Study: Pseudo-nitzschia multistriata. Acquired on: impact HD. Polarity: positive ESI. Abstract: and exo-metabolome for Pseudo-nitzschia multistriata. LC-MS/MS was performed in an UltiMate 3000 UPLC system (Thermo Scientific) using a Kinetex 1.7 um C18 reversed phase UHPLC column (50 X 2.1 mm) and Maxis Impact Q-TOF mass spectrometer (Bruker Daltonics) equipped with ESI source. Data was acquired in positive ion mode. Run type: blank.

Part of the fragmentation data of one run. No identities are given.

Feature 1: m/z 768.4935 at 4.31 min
>60%: [185.0892]
25-60%: [143.0361	167.0766	199.1068	369.2154	768.4954]
5-25%: [111.0406	181.0947	327.1678	383.2301]

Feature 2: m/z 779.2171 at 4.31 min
>60%: [355.0580]
25-60%: [223.0404	299.0459	356.0580]
5-25%: [225.0182	284.9925	357.0593	359.0151	371.0909	429.0791]

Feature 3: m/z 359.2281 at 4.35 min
>60%: [359.2299]
5-25%: [139.0420	183.0423	209.0501]
<5%: [97.0201	105.0264	147.0868	189.0984	195.0689	275.1462]

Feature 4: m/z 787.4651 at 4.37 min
>60%: [787.4649]
<5%: [167.0762	181.0946	182.0982	185.0893	199.1069	200.1109	384.2397	405.2143	784.5170]

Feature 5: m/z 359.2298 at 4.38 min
>60%: [359.2268]
5-25%: [97.0233	113.0210	135.0809	137.0623	137.0959	151.0777	179.0805	193.0554	357.2517]

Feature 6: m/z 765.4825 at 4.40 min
>60%: [167.0764	181.0941	185.0895	199.1069]
25-60%: [125.0584]
5-25%: [111.0408	143.0362	182.0974	200.1114	383.2328]

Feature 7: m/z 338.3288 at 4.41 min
>60%: [83.0409	97.0226	97.0586	100.0338	109.0621	121.0635	135.0811	149.0992	338.3296]
25-60%: [93.0256]

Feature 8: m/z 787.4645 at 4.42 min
>60%: [787.4646]
<5%: [167.0763	181.0938	182.0969	185.0891	199.1066	200.1105	384.2383	405.2147	784.5193]

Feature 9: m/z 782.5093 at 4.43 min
>60%: [181.0935	185.0896	199.1065	782.5081]
25-60%: [167.0762	383.2318]
5-25%: [125.0596	143.0358	200.1102	780.6385]

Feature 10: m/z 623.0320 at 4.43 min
>60%: [540.0021	623.0322]
25-60%: [477.9822	558.0128]
5-25%: [393.9590	413.9682	415.9619	455.9778	475.9881	541.0042]

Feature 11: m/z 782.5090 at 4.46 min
>60%: [185.0904	199.1072	780.6365]
25-60%: [167.0769	181.0944	184.0460	383.2322	782.5079]
5-25%: [125.0589	143.0354]

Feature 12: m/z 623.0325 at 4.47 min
>60%: [540.0042	623.0320]
25-60%: [477.9832	558.0150]
5-25%: [331.9392	393.9587	413.9651	415.9680	455.9790	475.9888]
